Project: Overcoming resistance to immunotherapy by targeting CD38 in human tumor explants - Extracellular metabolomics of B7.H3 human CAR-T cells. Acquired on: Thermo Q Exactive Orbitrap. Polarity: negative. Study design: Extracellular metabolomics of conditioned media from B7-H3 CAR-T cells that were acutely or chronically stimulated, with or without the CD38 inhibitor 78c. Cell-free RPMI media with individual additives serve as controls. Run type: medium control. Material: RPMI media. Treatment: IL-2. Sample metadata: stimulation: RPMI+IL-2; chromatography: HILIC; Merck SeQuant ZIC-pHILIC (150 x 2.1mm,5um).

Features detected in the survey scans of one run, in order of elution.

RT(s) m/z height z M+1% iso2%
1071 740.263 4.1e5 - - -
1072 228.943 2.0e6 - - -
1072 228.947 8.8e5 - - -
1072 759.760 7.8e5 - - -
1072 349.389 5.9e5 - - -
1072 273.924 4.6e5 - - -
1072 83.725 4.2e5 - - -
1072 162.936 4.1e5 - - -
1073 277.924 1.7e6 - - -
1073 228.922 1.5e6 - - -
1073 237.931 8.1e5 - - -
1073 188.930 6.8e5 - - -
1074 313.917 1.2e6 - - -
1074 400.903 6.4e5 - - -
1074 641.779 5.4e5 - - -
1074 372.893 3.5e5 - - -
1074 879.370 3.0e5 - - -
1076 102.990 6.5e5 - - -
1077 334.912 8.9e5 - - -
1077 81.015 4.2e5 - - -
1077 163.994 3.7e5 - - -
1077 331.893 3.1e5 - - -
1077 162.982 3.0e5 - - -
1077 228.969 2.6e5 - - -
1078 905.693 9.2e5 - - -
1078 843.385 7.7e5 - - -
1078 808.061 6.5e5 - - -
1078 727.250 5.7e5 - - -
1078 737.417 5.1e5 - - -
1078 142.982 3.6e5 - - -
1079 958.675 6.3e5 - - -
1079 759.410 4.0e5 - - -
1080 779.732 2.1e6 1 24 -
1080 746.745 2.0e6 - - -
1080 799.727 1.8e6 - - -
1080 832.713 1.5e6 - - -
1080 852.716 9.5e5 - - -
1080 938.676 9.0e5 - - -
1080 674.269 8.8e5 2 62 -
1080 885.696 8.4e5 - - -
1080 694.265 6.8e5 2 64 -
1080 830.052 6.5e5 - - -
1080 936.015 5.8e5 - - -
1080 794.731 4.7e5 - - -
1080 266.928 4.3e5 - - -
1080 588.299 4.2e5 2 90 -
1080 641.281 4.1e5 - - -
1080 800.229 3.6e5 - - -
1080 100.989 3.4e5 - - -
1081 946.667 2.0e6 - - -
1081 587.797 1.5e6 1 26 -
1081 409.356 1.0e6 - - -
1081 662.774 8.3e5 - - -
1081 232.924 7.2e5 - - -
1081 860.700 6.8e5 - - -
1081 621.286 4.7e5 - - -
1081 991.661 3.7e5 - - -
1081 568.302 3.6e5 - - -
1081 800.054 2.7e5 - - -
1083 500.823 1.4e6 - - -
1083 342.883 1.4e6 - - -
1083 787.720 9.2e5 - - -
1083 754.733 9.0e5 1 40 -
1083 376.370 5.9e5 - - -
1083 924.682 5.7e5 - - -
1083 670.762 4.5e5 - - -
1083 122.972 4.0e5 - - -
1083 514.817 3.7e5 - - -
1083 893.681 3.2e5 - - -
1083 688.765 3.0e5 - - -
1084 461.836 1.8e6 - - -
1084 648.767 1.7e6 1 30 -
1084 681.754 1.7e6 1 19 -
1084 668.763 1.5e6 - - -
1084 701.750 1.4e6 - - -
1084 575.788 1.2e6 - - -
1084 356.374 1.0e6 - - -
1084 807.715 7.9e5 - - -
1084 774.730 4.1e5 - - -
1084 818.717 3.8e5 - - -
1084 322.886 2.9e5 - - -
1084 868.687 2.8e5 - - -
1084 682.256 2.3e5 - - -
1085 469.823 1.2e6 1 14 -
1085 636.758 1.2e6 - - -
1085 595.783 1.1e6 1 33 -
1085 302.890 1.0e6 - - -
1085 689.741 8.8e5 1 45 -
1085 962.640 8.3e5 - - -
1085 709.737 8.1e5 - - -
1085 742.722 7.2e5 - - -
1085 417.343 6.3e5 - - -
1085 762.720 5.8e5 - - -
1085 795.705 5.4e5 - - -
1085 394.859 4.5e5 - - -
1085 697.728 4.4e5 - - -
1085 848.690 3.7e5 - - -
1085 702.253 3.4e5 - - -
1085 803.693 3.0e5 - - -
1085 384.357 2.6e5 - - -
